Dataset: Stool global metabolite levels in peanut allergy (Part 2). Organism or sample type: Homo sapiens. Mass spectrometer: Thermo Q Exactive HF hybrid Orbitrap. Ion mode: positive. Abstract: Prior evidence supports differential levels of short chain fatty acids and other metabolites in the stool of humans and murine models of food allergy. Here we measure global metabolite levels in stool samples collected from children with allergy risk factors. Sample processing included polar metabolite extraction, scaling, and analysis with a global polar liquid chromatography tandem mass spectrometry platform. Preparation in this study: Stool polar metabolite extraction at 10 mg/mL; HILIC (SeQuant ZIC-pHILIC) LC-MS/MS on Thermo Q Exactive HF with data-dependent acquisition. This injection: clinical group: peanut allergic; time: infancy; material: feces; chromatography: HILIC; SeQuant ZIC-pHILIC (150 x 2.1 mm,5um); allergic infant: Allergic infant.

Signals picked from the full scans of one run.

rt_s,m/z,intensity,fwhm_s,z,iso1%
313,213.1001,4.3e5,6,-,-
313,171.1130,3.0e5,33,-,-
313,475.2507,2.8e5,14,-,-
313,483.2541,2.5e5,22,-,-
313,200.1283,2.3e5,20,-,-
313,230.1156,2.1e5,30,-,-
313,199.1438,2.0e5,6,-,-
313,308.1956,1.5e5,23,-,-
313,651.3363,1.5e5,6,-,-
313,487.2843,1.4e5,14,-,-
313,238.1838,1.3e5,13,-,-
314,457.2271,6.9e5,25,1,37
314,150.0779,4.3e5,16,-,-
314,128.0710,4.2e5,10,-,-
314,212.0465,3.9e5,10,-,-
314,143.0820,2.5e5,12,-,-
314,118.0867,2.2e5,20,-,-
314,528.2696,1.9e5,5,-,-
314,348.1543,1.8e5,33,-,-
314,383.1936,1.6e5,12,-,-
314,238.0515,1.3e5,17,-,-
316,202.1803,7.2e5,33,1,7
316,237.1259,5.9e5,13,-,-
316,125.0429,2.7e5,10,-,-
316,228.1349,2.3e5,13,-,-
316,327.1729,2.1e5,22,-,-
316,263.1018,2.0e5,30,-,-
316,308.1700,1.6e5,23,-,-
316,431.2493,1.5e5,7,-,-
316,238.1857,1.4e5,12,-,-
316,389.1889,1.2e5,13,-,-
318,125.0712,7.3e5,15,-,-
318,263.1394,7.0e5,16,-,-
318,440.2118,5.2e5,20,1,41
318,255.2200,4.8e5,22,-,-
318,523.2514,3.7e5,30,-,-
318,255.0725,3.7e5,20,-,-
318,257.1501,3.5e5,12,-,-
318,423.2260,3.5e5,27,-,-
318,388.1884,2.6e5,25,-,-
318,86.0968,1.9e5,8,-,-
318,509.2859,1.8e5,14,-,-
318,247.1287,1.4e5,20,-,-
318,234.2672,1.2e5,13,-,-
320,440.2162,6.9e5,13,1,31
320,212.1580,5.6e5,23,-,-
320,290.2124,4.5e5,28,1,14
320,139.0504,3.8e5,10,-,-
320,377.1935,3.3e5,28,-,-
320,102.0920,3.1e5,13,-,-
320,193.1227,3.0e5,33,-,-
320,324.1545,2.4e5,15,-,-
320,229.1823,1.9e5,18,-,-
320,148.0968,1.9e5,20,-,-
320,589.3114,1.9e5,25,1,28
320,443.3182,1.8e5,36,-,-
320,256.1168,1.4e5,12,-,-
320,212.8394,1.3e5,8,-,-
321,212.1599,6.4e5,17,-,-
321,370.1621,5.1e5,25,-,-
321,455.2159,4.5e5,15,1,32
321,290.2102,4.4e5,36,1,15
321,390.2103,2.4e5,12,-,-
321,326.1348,1.5e5,15,-,-
321,361.1693,1.5e5,12,-,-
321,327.1754,1.5e5,25,-,-
321,468.2436,1.4e5,15,-,-
321,308.1731,1.4e5,18,-,-
321,554.3059,1.4e5,8,-,-
321,926.3977,1.3e5,8,-,-
321,236.0573,1.3e5,20,-,-
321,248.1134,1.2e5,16,-,-
321,121.0401,1.2e5,13,-,-
323,370.1589,5.1e5,38,-,-
323,455.2107,4.7e5,17,1,30
323,423.1972,4.7e5,18,-,-
323,394.1364,3.7e5,31,1,14
323,651.3031,2.3e5,16,-,-
323,490.2264,2.2e5,20,-,-
323,347.1909,2.2e5,33,-,-
323,475.2210,2.2e5,28,-,-
323,171.1493,2.1e5,10,-,-
323,97.0766,1.9e5,21,-,-
323,72.0814,1.9e5,6,-,-
323,240.1236,1.8e5,13,-,-
323,414.2321,1.7e5,6,-,-
323,195.0274,1.3e5,15,-,-
323,244.1179,1.3e5,13,-,-
323,308.1978,1.3e5,10,-,-
324,125.0712,7.5e5,16,-,-
324,212.0472,7.0e5,20,1,8
324,426.2362,6.6e5,20,1,19
324,229.1437,6.1e5,32,-,-
324,139.0505,3.7e5,9,-,-
324,252.1099,3.3e5,18,-,-
324,199.1444,3.1e5,25,-,-
324,252.1163,2.8e5,22,-,-
324,247.1105,2.7e5,12,-,-
324,132.1022,2.4e5,30,-,-
324,255.2171,1.9e5,9,-,-
